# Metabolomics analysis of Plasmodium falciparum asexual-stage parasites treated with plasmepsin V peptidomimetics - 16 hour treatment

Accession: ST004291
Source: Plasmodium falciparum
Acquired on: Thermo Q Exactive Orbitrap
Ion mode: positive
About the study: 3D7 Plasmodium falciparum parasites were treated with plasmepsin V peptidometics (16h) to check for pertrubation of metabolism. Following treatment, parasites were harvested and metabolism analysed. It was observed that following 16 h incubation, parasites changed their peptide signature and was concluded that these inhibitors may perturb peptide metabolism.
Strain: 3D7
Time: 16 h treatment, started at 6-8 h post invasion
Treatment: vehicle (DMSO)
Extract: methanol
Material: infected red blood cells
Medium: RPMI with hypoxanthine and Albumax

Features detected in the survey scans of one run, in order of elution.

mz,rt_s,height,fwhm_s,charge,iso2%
124.087,154,3.9e4,12,-,-
1095.246,155,5.7e4,7,-,-
1063.747,157,6.4e4,20,-,-
475.873,157,4.1e4,13,-,-
633.849,158,5.1e4,28,-,-
539.847,160,4.0e4,10,-,-
528.855,160,3.7e4,23,-,-
759.319,162,5.2e4,22,-,-
1116.733,162,4.4e4,15,-,-
235.921,163,5.9e4,130,-,-
340.326,163,3.9e4,12,-,-
499.825,165,5.3e4,4,-,-
128.970,165,3.8e4,9,-,-
636.792,166,7.0e4,12,-,-
158.154,166,5.1e4,7,-,-
782.773,166,4.3e4,23,-,-
348.772,166,4.2e4,5,-,-
717.331,167,3.9e4,4,-,-
128.936,167,3.6e4,14,-,-
212.033,167,3.6e4,5,-,-
251.164,168,7.5e4,10,-,-
199.169,168,4.6e4,17,-,-
256.059,168,4.1e4,12,-,-
226.180,168,3.6e4,5,-,-
1179.729,168,3.4e4,19,-,-
748.329,168,4.4e4,10,-,-
185.042,170,4.3e4,13,-,-
215.128,170,3.7e4,7,-,-
129.102,170,3.4e4,5,-,-
128.962,171,4.4e4,21,-,-
275.913,171,3.8e4,16,-,-
549.868,171,3.7e4,13,-,-
1242.702,171,3.4e4,22,-,-
1083.753,172,5.6e4,10,-,-
1262.711,172,4.8e4,19,-,-
843.802,173,3.7e4,7,-,-
340.293,174,3.5e4,11,-,-
340.203,174,3.3e4,6,-,-
527.886,175,6.0e4,118,-,-
1012.737,175,4.0e4,24,-,-
1074.736,176,6.1e4,44,-,-
682.517,177,4.2e4,86,-,-
499.828,177,3.4e4,8,-,-
928.755,178,4.6e4,13,-,-
186.123,178,3.7e4,8,-,-
250.160,179,3.8e4,10,-,-
1273.699,180,3.9e4,23,-,-
1011.764,180,3.6e4,6,-,-
340.302,181,6.3e4,44,-,-
1032.754,181,3.6e4,19,-,-
128.963,182,5.6e4,15,-,-
227.199,182,5.1e4,15,-,-
239.089,183,5.9e4,83,-,-
770.310,185,4.2e4,11,-,-
665.818,185,4.2e4,6,-,-
1262.708,185,4.1e4,6,-,-
1022.254,185,4.1e4,5,-,-
658.773,186,9.9e4,209,-,-
780.798,186,5.2e4,6,-,-
413.289,186,5.2e4,5,-,-
352.754,186,4.1e4,29,-,-
342.264,186,3.8e4,11,-,-
227.138,186,3.7e4,12,-,-
340.189,187,4.8e4,13,-,-
612.835,187,4.7e4,22,-,-
1053.758,187,3.9e4,29,-,-
581.836,187,3.6e4,7,-,-
340.314,187,3.5e4,16,-,-
128.966,187,3.5e4,6,-,-
706.338,187,3.4e4,7,-,-
864.784,188,5.2e4,25,-,-
675.337,188,3.9e4,8,-,-
696.817,189,6.3e4,12,-,-
1032.747,189,5.7e4,33,-,-
969.775,189,5.3e4,16,-,-
1147.728,189,5.1e4,11,-,-
927.782,189,4.7e4,17,-,-
239.127,189,3.7e4,7,-,-
128.972,190,3.9e4,10,-,-
128.963,191,5.4e4,14,-,-
128.936,191,5.2e4,16,-,-
128.945,191,4.2e4,8,-,-
340.341,191,4.0e4,8,-,-
381.903,191,3.6e4,36,-,-
486.836,192,1.3e5,179,-,-
717.329,192,4.1e4,23,2,-
833.783,192,3.5e4,9,-,-
844.774,192,3.8e4,7,-,-
169.949,193,4.1e4,26,-,-
435.854,194,5.8e4,14,-,-
801.310,194,5.4e4,12,-,-
297.921,194,4.3e4,7,-,-
759.319,195,5.5e4,11,-,-
1200.712,195,4.1e4,11,-,-
300.203,195,3.5e4,3,-,-
843.301,196,5.4e4,25,2,-
185.042,196,4.2e4,6,-,-
1125.746,196,3.5e4,21,-,-
317.172,197,4.7e4,14,-,-
128.969,197,4.6e4,7,-,-
790.319,197,4.4e4,19,2,-
173.080,197,4.2e4,11,-,-
340.326,197,3.8e4,9,-,-
178.131,197,3.5e4,5,-,-
358.892,198,1.8e5,210,-,-
874.302,198,4.8e4,6,-,-
227.152,198,4.6e4,17,-,-
539.847,198,4.5e4,31,-,-
1011.266,198,3.8e4,11,-,-
124.087,198,3.7e4,14,-,-
398.884,199,6.9e4,74,-,-
832.311,199,4.2e4,9,-,-
121.072,200,4.9e4,10,-,-
779.830,200,3.4e4,11,-,-
592.799,201,6.6e4,20,-,-
1231.709,201,3.8e4,20,-,-
163.075,201,3.3e4,14,-,-
559.855,202,6.5e4,28,-,-
118.086,202,6.0e4,42,-,-
319.903,202,4.5e4,8,-,-
1178.730,203,7.2e4,7,-,-
517.865,203,4.9e4,8,-,-
341.885,203,4.8e4,38,-,-
948.766,203,4.7e4,9,-,-
362.742,204,1.1e5,19,-,-
373.232,204,5.0e4,45,-,-
623.827,204,4.2e4,4,-,-
497.306,204,3.7e4,22,-,-
1095.250,204,3.6e4,5,-,-
611.866,204,3.4e4,16,-,-
1158.720,205,5.3e4,13,-,-
885.292,205,4.3e4,9,-,-
760.790,206,4.9e4,31,-,-
633.849,206,4.6e4,20,-,-
236.922,206,4.0e4,9,-,-
130.957,207,6.1e4,33,-,-
453.277,207,5.5e4,27,-,-
128.943,207,5.4e4,25,-,-
349.264,207,3.7e4,15,-,-
227.151,208,5.2e4,7,-,-
90.281,208,3.6e4,4,-,-
276.195,210,5.6e4,13,-,-
236.073,211,4.1e4,6,-,-
128.934,211,4.1e4,5,-,-
961.454,211,3.9e4,6,-,-
845.524,212,5.3e4,7,-,-
819.512,213,1.7e5,10,-,-
988.483,213,1.1e5,7,-,-
453.317,213,9.5e4,6,-,-
214.091,213,9.2e4,11,-,-
1046.453,213,7.8e4,8,-,-
251.164,213,7.4e4,3,-,-
90.057,213,5.7e4,5,-,-
231.185,213,5.1e4,6,-,-
962.469,213,2.4e5,11,-,-
793.494,213,1.7e5,10,1,-
748.497,213,9.0e4,7,-,-
984.450,213,8.8e4,10,1,-
1053.790,213,8.0e4,7,-,-
1035.755,213,7.7e4,12,-,-
745.477,214,9.6e4,10,-,-
625.512,214,9.6e4,12,-,-
93.284,214,9.0e4,6,-,-
824.545,214,8.6e4,6,-,-
877.474,214,7.3e4,7,-,-
721.475,214,6.7e4,10,-,-
212.087,214,3.9e4,6,-,-
771.512,215,3.3e5,11,-,-
797.527,215,2.9e5,10,-,-
904.501,215,2.6e5,13,1,-
697.475,215,1.6e5,10,-,-
795.510,215,1.6e5,8,1,-
1054.801,215,1.6e5,8,1,-
773.521,215,1.3e5,13,-,-
769.489,215,1.2e5,9,1,-
624.500,215,1.2e5,7,-,-
986.465,215,1.0e5,9,-,-
780.572,215,9.1e4,4,-,-
907.605,215,7.7e4,7,-,-
1057.826,215,7.6e4,7,-,-
93.396,215,7.0e4,6,-,-
88.063,215,6.1e4,7,-,-
841.496,215,5.5e4,8,1,-
87.950,215,4.0e4,6,-,-
741.442,215,3.9e4,9,-,-
92.725,216,2.7e5,12,-,-
826.560,216,2.6e5,9,1,-
213.098,216,2.2e5,17,-,-
902.486,216,2.0e5,13,1,-
821.524,216,1.6e5,9,1,-
930.604,216,1.5e5,7,-,-
818.586,216,1.4e5,8,-,-
575.500,216,1.4e5,8,1,-
87.839,216,1.4e5,8,-,-
92.836,216,1.2e5,7,-,-
723.490,216,1.2e5,8,-,-
760.511,216,1.2e5,5,-,-
90.506,216,1.2e5,9,-,-
628.538,216,1.1e5,6,-,-
1009.741,216,1.1e5,6,1,-
